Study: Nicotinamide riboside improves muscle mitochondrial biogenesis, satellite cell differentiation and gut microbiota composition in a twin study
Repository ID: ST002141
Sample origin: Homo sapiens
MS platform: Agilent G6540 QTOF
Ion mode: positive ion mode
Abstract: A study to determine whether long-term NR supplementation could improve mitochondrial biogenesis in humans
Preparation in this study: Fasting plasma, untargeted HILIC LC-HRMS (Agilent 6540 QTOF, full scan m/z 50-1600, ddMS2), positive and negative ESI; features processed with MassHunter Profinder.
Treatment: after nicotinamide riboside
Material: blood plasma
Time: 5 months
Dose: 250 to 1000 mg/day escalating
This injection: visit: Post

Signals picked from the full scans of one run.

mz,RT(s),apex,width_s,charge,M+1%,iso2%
267.181,632,3.8e2,4,-,-,-
437.345,632,9.8e2,49,-,-,-
279.160,633,5.5e2,34,-,-,-
289.294,633,3.9e2,9,-,-,-
139.123,634,8.1e2,27,-,-,-
145.985,634,4.2e2,7,-,-,-
309.227,635,1.0e3,27,-,-,-
325.199,635,4.1e2,7,-,-,-
165.112,635,8.8e2,30,-,-,-
111.056,635,7.0e2,14,-,-,-
226.178,635,4.6e2,6,-,-,-
209.139,636,9.1e2,20,-,-,-
281.196,636,7.5e2,28,-,-,-
145.076,636,7.2e2,37,-,-,-
150.112,636,7.1e2,24,-,-,-
197.127,636,5.3e2,15,-,-,-
103.050,636,4.6e2,10,-,-,-
419.317,636,4.5e2,7,-,-,-
237.170,637,1.5e3,26,-,-,-
149.023,637,1.0e3,33,-,-,-
152.100,637,4.9e2,7,-,-,-
210.135,637,4.5e2,4,-,-,-
141.066,637,3.9e2,10,-,-,-
556.446,638,7.6e2,8,-,-,-
428.335,638,4.5e2,22,-,-,-
169.095,638,4.2e2,10,-,-,-
384.403,638,9.6e2,13,-,-,-
196.156,638,6.6e2,10,-,-,-
235.000,638,5.2e2,20,-,-,-
223.116,638,4.2e2,6,-,-,-
168.123,639,1.8e3,33,-,-,-
267.179,639,4.9e2,7,-,-,-
211.141,639,4.8e2,6,-,-,-
208.134,640,6.9e2,7,-,-,-
322.286,640,3.9e2,8,-,-,-
296.210,640,3.8e2,7,-,-,-
193.143,640,1.7e3,16,-,-,-
114.091,640,6.6e2,15,-,-,-
237.231,640,5.1e2,4,-,-,-
312.239,641,6.9e2,11,-,-,-
89.060,641,6.9e2,7,-,-,-
582.594,641,5.1e2,4,-,-,-
199.136,641,5.0e2,4,-,-,-
193.930,641,3.7e2,14,-,-,-
708.509,642,2.0e3,4,1,52,-
223.154,642,1.7e3,20,-,-,-
295.212,642,1.3e3,31,-,-,-
132.102,642,9.3e2,34,-,-,-
780.633,642,5.5e2,4,-,-,-
563.470,642,4.5e2,4,-,-,-
59.048,642,4.2e2,4,-,-,-
256.175,642,9.0e2,18,-,-,-
179.128,642,8.7e2,12,-,-,-
707.488,642,5.8e2,7,-,-,-
251.152,642,5.0e2,12,-,-,-
229.200,642,4.6e2,7,-,-,-
694.492,642,3.9e2,4,-,-,-
395.164,643,3.8e2,4,-,-,-
152.099,643,3.8e2,8,-,-,-
225.132,643,7.2e2,2,-,-,-
742.616,643,4.9e2,6,-,-,-
243.288,643,4.0e2,13,-,-,-
593.597,644,8.6e2,4,-,-,-
172.956,644,6.5e2,9,-,-,-
522.595,644,6.3e2,5,-,-,-
211.088,644,5.1e2,13,-,-,-
196.152,644,4.9e2,7,-,-,-
146.061,644,4.1e2,4,-,-,-
363.308,644,3.7e2,9,-,-,-
239.151,645,1.1e3,6,-,-,-
610.624,645,4.3e2,7,-,-,-
179.126,645,4.8e2,4,-,-,-
698.591,645,4.2e2,8,-,-,-
756.629,645,3.9e2,9,-,-,-
513.416,645,3.7e2,10,-,-,-
64.016,646,8.4e2,8,-,-,-
550.627,646,4.9e2,4,-,-,-
146.076,646,3.7e2,5,-,-,-
469.392,648,5.0e2,9,-,-,-
365.343,648,3.9e2,9,-,-,-
782.716,649,4.2e2,6,-,-,-
700.626,649,9.0e2,9,1,37,-
133.085,650,4.2e2,6,-,-,-
282.281,651,6.9e2,4,-,-,-
794.723,651,5.0e2,6,-,-,-
245.194,651,4.4e2,5,-,-,-
676.672,651,3.8e2,5,-,-,-
683.601,651,6.2e2,8,1,63,-
497.421,652,5.3e2,15,-,-,-
585.475,652,5.3e2,11,-,-,-
820.740,652,4.9e2,7,-,-,-
89.060,652,4.7e2,4,-,-,-
110.060,652,4.2e2,9,-,-,-
850.777,652,4.1e2,6,-,-,-
211.085,652,3.8e2,10,-,-,-
571.463,653,7.2e2,7,-,-,-
223.991,653,5.4e2,7,-,-,-
849.769,653,4.5e2,6,-,-,-
796.732,653,4.4e2,11,1,61,-
874.782,653,4.2e2,6,-,-,-
808.736,653,4.1e2,9,-,-,-
824.763,653,4.1e2,7,-,-,-
836.769,653,3.7e2,10,-,-,-
422.350,654,5.3e2,11,-,-,-
243.135,654,4.6e2,4,-,-,-
150.113,654,4.2e2,8,-,-,-
848.771,654,4.6e2,11,-,-,-
902.819,655,6.0e2,10,-,-,-
810.753,655,4.6e2,9,-,-,-
256.173,656,7.3e2,13,-,-,-
230.175,656,4.3e2,9,-,-,-
876.801,656,4.0e2,6,-,-,-
227.173,656,1.1e3,5,-,-,-
318.025,656,3.9e2,12,-,-,-
124.039,657,6.1e2,4,-,-,-
903.815,657,4.0e2,7,-,-,-
337.328,657,4.0e2,12,-,-,-
243.288,658,3.8e2,9,-,-,-
924.014,659,4.8e2,14,-,-,-
605.388,660,1.5e3,23,1,37,-
116.070,660,4.3e2,7,-,-,-
364.307,660,5.1e2,9,-,-,-
283.282,661,5.3e2,5,-,-,-
732.547,661,4.9e2,8,-,-,-
541.450,662,6.3e2,15,-,-,-
454.384,662,4.1e2,7,-,-,-
125.090,662,5.3e2,3,-,-,-
676.674,662,4.6e2,10,-,-,-
149.024,662,3.8e2,6,-,-,-
213.145,663,6.7e2,8,-,-,-
703.539,663,4.4e2,25,-,-,-
350.293,663,3.8e2,6,-,-,-
498.402,664,5.4e2,20,-,-,-
294.209,664,5.2e2,9,-,-,-
306.276,664,3.9e2,4,-,-,-
226.121,664,6.1e2,7,-,-,-
256.181,664,5.8e2,7,-,-,-
178.160,664,5.4e2,10,-,-,-
758.570,664,3.8e2,7,-,-,-
359.095,665,3.9e2,4,-,-,-
746.564,665,3.9e2,8,-,-,-
111.056,665,5.4e2,27,-,-,-
410.345,665,4.3e2,4,-,-,-
125.072,665,3.7e2,10,-,-,-
203.065,666,9.8e2,7,-,-,-
372.275,666,6.4e2,17,-,-,-
199.130,666,6.3e2,5,-,-,-
272.258,666,4.4e2,9,-,-,-
172.098,666,4.1e2,4,-,-,-
250.181,666,4.1e2,8,-,-,-
606.394,666,3.8e2,7,-,-,-
364.307,667,5.9e2,8,-,-,-
454.374,667,4.8e2,18,-,-,-
601.469,667,4.3e2,20,-,-,-
110.060,667,4.1e2,11,-,-,-
123.095,667,9.5e2,9,-,-,-
240.196,667,5.6e2,9,-,-,-
216.195,667,5.2e2,6,-,-,-
440.380,667,5.0e2,12,-,-,-
243.207,668,7.5e2,14,-,-,-
659.514,668,4.8e2,19,-,-,-
311.183,668,4.6e2,5,-,-,-
209.165,668,4.3e2,6,-,-,-
422.345,668,4.2e2,6,-,-,-
606.387,668,4.2e2,9,-,-,-
218.077,668,7.5e2,4,-,-,-
289.294,668,4.2e2,4,-,-,-
629.503,668,4.2e2,36,-,-,-
196.126,668,4.0e2,11,-,-,-
716.551,668,3.8e2,20,-,-,-
557.444,669,1.1e3,4,-,-,-
235.132,669,6.0e2,13,-,-,-
372.348,669,4.7e2,16,-,-,-
408.331,669,4.5e2,16,-,-,-
280.261,669,4.3e2,6,-,-,-
124.039,669,4.3e2,9,-,-,-
758.574,669,4.0e2,4,-,-,-
381.341,670,8.1e2,43,-,-,-
243.132,670,4.7e2,9,-,-,-
313.330,670,4.1e2,10,-,-,-
365.346,670,6.9e2,15,-,-,-
251.184,670,6.6e2,5,-,-,-
484.384,670,4.9e2,4,-,-,-
172.169,670,4.7e2,7,-,-,-
318.025,670,4.6e2,7,-,-,-
228.229,670,4.4e2,5,-,-,-
378.324,671,9.9e2,54,-,-,-
176.143,671,6.5e2,11,-,-,-
354.337,671,6.0e2,29,-,-,-
410.349,671,5.4e2,15,-,-,-
349.294,671,3.9e2,13,-,-,-
352.323,671,9.1e2,12,-,-,-
675.676,671,8.5e2,93,-,-,-
89.060,671,6.4e2,3,-,-,-
169.086,671,5.2e2,10,-,-,-
137.114,671,5.1e2,6,-,-,-
351.332,672,8.6e2,9,-,-,-
337.328,672,8.3e2,7,-,-,-
300.202,672,6.2e2,22,-,-,-
138.102,672,5.8e2,5,-,-,-
268.227,672,4.8e2,7,-,-,-
172.130,672,4.6e2,9,-,-,-
257.223,673,8.2e2,26,-,-,-
147.983,673,5.8e2,9,-,-,-
133.082,673,5.1e2,21,-,-,-
714.587,673,3.8e2,9,-,-,-
206.190,673,7.8e2,9,-,-,-
116.071,673,4.4e2,6,-,-,-
645.493,673,4.1e2,10,-,-,-
437.373,674,5.1e2,6,-,-,-
407.336,674,4.4e2,17,-,-,-
672.525,674,6.1e2,38,-,-,-
227.172,675,1.4e3,14,-,-,-
251.186,675,8.1e2,10,-,-,-
453.393,675,7.7e2,4,-,-,-
178.160,675,7.0e2,7,-,-,-
224.130,675,6.0e2,4,-,-,-
255.210,675,4.4e2,5,-,-,-
282.280,676,1.2e3,14,1,23,-
256.263,676,9.1e2,6,-,-,-
372.272,676,7.7e2,2,-,-,-
262.251,676,6.5e2,7,-,-,-
133.076,676,6.3e2,6,-,-,-
201.102,676,3.8e2,4,-,-,-
391.341,676,8.9e2,21,-,-,-
758.568,676,7.8e2,18,-,-,-
223.216,676,4.1e2,13,-,-,-
256.176,677,5.7e2,20,-,-,-
746.559,677,4.5e2,24,-,-,-
498.400,678,5.0e2,4,-,-,-
366.321,678,4.4e2,4,-,-,-
298.044,678,3.8e2,9,-,-,-
243.288,678,1.1e3,21,-,-,-
688.519,678,5.6e2,23,-,-,-
164.143,678,4.8e2,6,-,-,-
126.110,678,3.7e2,5,-,-,-
290.285,679,5.3e2,9,-,-,-
226.125,679,5.0e2,6,-,-,-
689.525,679,4.7e2,23,-,-,-
319.285,679,5.7e2,16,-,-,-
496.380,679,5.3e2,7,-,-,-
356.315,679,3.8e2,5,-,-,-
134.096,680,5.6e2,20,-,-,-
234.097,680,4.7e2,7,-,-,-
139.050,681,9.0e2,20,-,-,-
235.133,681,4.7e2,10,-,-,-
182.985,681,3.8e2,12,-,-,-
244.264,681,6.7e2,4,-,-,-
251.155,681,6.2e2,13,-,-,-
462.321,681,6.2e2,27,-,-,-
218.078,682,6.3e2,20,-,-,-
172.097,682,4.2e2,7,-,-,-
316.322,682,8.2e2,16,-,-,-
325.202,682,6.1e2,11,-,-,-
228.231,682,5.2e2,21,-,-,-
406.204,683,5.6e2,23,-,-,-
759.577,683,5.0e2,12,-,-,-
172.134,683,4.5e2,8,-,-,-
319.289,683,3.9e2,4,-,-,-
223.154,683,3.8e2,4,-,-,-
234.222,684,1.4e3,6,-,-,-
216.195,684,6.9e2,12,-,-,-
209.161,684,6.0e2,3,-,-,-
181.168,684,4.8e2,12,-,-,-
123.055,684,4.6e2,10,-,-,-
255.206,684,5.4e2,17,-,-,-
250.181,684,4.0e2,7,-,-,-
429.340,685,7.1e2,14,-,-,-
200.165,685,6.4e2,36,-,-,-
313.329,685,5.7e2,9,-,-,-
288.253,685,5.5e2,26,-,-,-
290.287,685,4.9e2,10,-,-,-
126.110,685,3.8e2,5,-,-,-
266.223,685,6.9e2,11,-,-,-
352.323,685,4.8e2,6,-,-,-
195.185,687,8.1e2,21,-,-,-
208.169,687,6.6e2,18,-,-,-
223.181,687,4.9e2,4,-,-,-
344.229,687,4.7e2,29,-,-,-
760.586,687,4.0e2,14,-,-,-
227.174,687,1.8e3,24,-,-,-
601.470,687,7.0e2,47,-,-,-
172.169,687,6.1e2,20,-,-,-
408.332,687,5.1e2,13,-,-,-
226.122,687,4.4e2,8,-,-,-
359.096,688,5.3e2,9,-,-,-
176.142,688,3.9e2,7,-,-,-
199.128,689,1.2e3,36,-,-,-
351.326,689,6.3e2,4,-,-,-
181.171,689,5.2e2,6,-,-,-
924.014,689,4.5e2,26,-,-,-
235.135,689,4.4e2,5,-,-,-
498.408,689,3.8e2,9,-,-,-
213.143,689,7.8e2,27,-,-,-
394.316,689,6.1e2,10,-,-,-
89.060,689,5.5e2,7,-,-,-
711.209,689,5.0e2,10,-,-,-
422.348,690,6.1e2,18,-,-,-
112.039,690,5.1e2,12,-,-,-
426.367,690,4.6e2,12,-,-,-
183.102,690,4.5e2,4,-,-,-
211.090,690,3.9e2,8,-,-,-
322.287,690,6.7e2,9,-,-,-
131.962,690,4.8e2,4,-,-,-
201.101,690,4.1e2,4,-,-,-
382.335,690,3.8e2,5,-,-,-
432.281,691,5.0e2,17,-,-,-
125.071,691,4.2e2,10,-,-,-
452.353,691,4.1e2,4,-,-,-
142.123,692,5.4e2,32,-,-,-
121.088,692,3.8e2,9,-,-,-
335.278,692,3.7e2,5,-,-,-
229.199,692,1.2e3,21,-,-,-
289.292,692,7.9e2,13,-,-,-
396.356,692,5.1e2,26,-,-,-
234.100,692,4.9e2,6,-,-,-
410.344,692,3.7e2,7,-,-,-
147.982,693,8.7e2,9,-,-,-
107.070,693,5.1e2,17,-,-,-
223.989,693,4.8e2,7,-,-,-
116.070,693,4.5e2,5,-,-,-
149.071,693,4.2e2,9,-,-,-
365.344,693,8.9e2,7,-,-,-
337.328,693,7.3e2,7,-,-,-
92.933,693,6.0e2,7,-,-,-
258.207,693,4.0e2,4,-,-,-
383.400,693,3.8e2,6,-,-,-
645.499,694,6.8e2,10,-,-,-
223.217,694,6.5e2,33,-,-,-
290.283,694,5.4e2,4,-,-,-
235.133,694,5.1e2,4,-,-,-
272.223,694,4.4e2,10,-,-,-
172.133,694,4.3e2,6,-,-,-
354.334,694,4.1e2,6,-,-,-
340.351,695,1.6e3,37,-,-,-
136.051,695,9.5e2,17,-,-,-
150.075,695,5.2e2,13,-,-,-
294.250,695,4.9e2,9,-,-,-
406.204,695,4.0e2,5,-,-,-
300.225,695,4.0e2,17,-,-,-
703.538,695,4.0e2,13,-,-,-
172.096,695,3.9e2,5,-,-,-
282.279,696,1.2e3,13,-,-,-
157.170,696,6.0e2,9,-,-,-
223.991,696,5.0e2,3,-,-,-
124.039,696,4.8e2,31,-,-,-
252.206,696,4.7e2,4,-,-,-
760.580,696,4.3e2,7,-,-,-
462.318,696,6.0e2,4,-,-,-
176.143,696,5.9e2,29,-,-,-
208.171,696,5.0e2,3,-,-,-
318.316,696,4.7e2,4,-,-,-
243.209,698,7.9e2,7,-,-,-
440.383,698,6.9e2,5,-,-,-
392.288,698,5.5e2,8,-,-,-
167.155,698,4.7e2,13,-,-,-
924.016,698,4.4e2,12,-,-,-
341.132,698,4.2e2,6,-,-,-
211.172,698,3.8e2,4,-,-,-
117.102,698,1.3e3,10,-,-,-
290.288,698,6.9e2,5,-,-,-
164.143,698,5.6e2,6,-,-,-
251.154,698,5.6e2,5,-,-,-
256.173,698,4.6e2,9,-,-,-
203.063,699,1.1e3,35,-,-,-
354.337,699,7.8e2,17,-,-,-
347.315,699,6.7e2,20,-,-,-
138.101,699,6.4e2,7,-,-,-
199.181,699,6.3e2,15,-,-,-
89.060,699,5.1e2,8,-,-,-
227.170,700,1.9e3,10,-,-,-
181.169,700,6.7e2,7,-,-,-
225.123,700,4.9e2,6,-,-,-
244.264,700,4.6e2,10,-,-,-
349.296,700,4.5e2,27,-,-,-
227.212,700,4.0e2,4,-,-,-
116.070,700,3.9e2,5,-,-,-
122.081,700,1.4e3,6,-,-,-
213.197,700,9.1e2,5,-,-,-
364.307,700,6.0e2,6,-,-,-
208.133,700,4.6e2,9,-,-,-
109.100,700,4.5e2,6,-,-,-
242.223,701,7.4e2,5,-,-,-
454.373,701,6.8e2,9,-,-,-
659.514,701,6.4e2,10,-,-,-
422.348,701,4.9e2,10,-,-,-
496.337,701,4.3e2,7,-,-,-
178.124,701,3.9e2,5,-,-,-
294.208,701,3.7e2,7,-,-,-
410.348,701,6.6e2,18,-,-,-
198.185,701,4.4e2,12,-,-,-
356.077,702,5.2e2,25,-,-,-
311.183,702,5.1e2,4,-,-,-
528.428,702,3.7e2,3,-,-,-
157.134,703,9.6e2,5,-,-,-
381.339,703,8.1e2,7,-,-,-
126.110,703,5.8e2,8,-,-,-
123.055,703,4.6e2,16,-,-,-
423.354,703,4.2e2,4,-,-,-
277.200,703,8.6e2,21,-,-,-
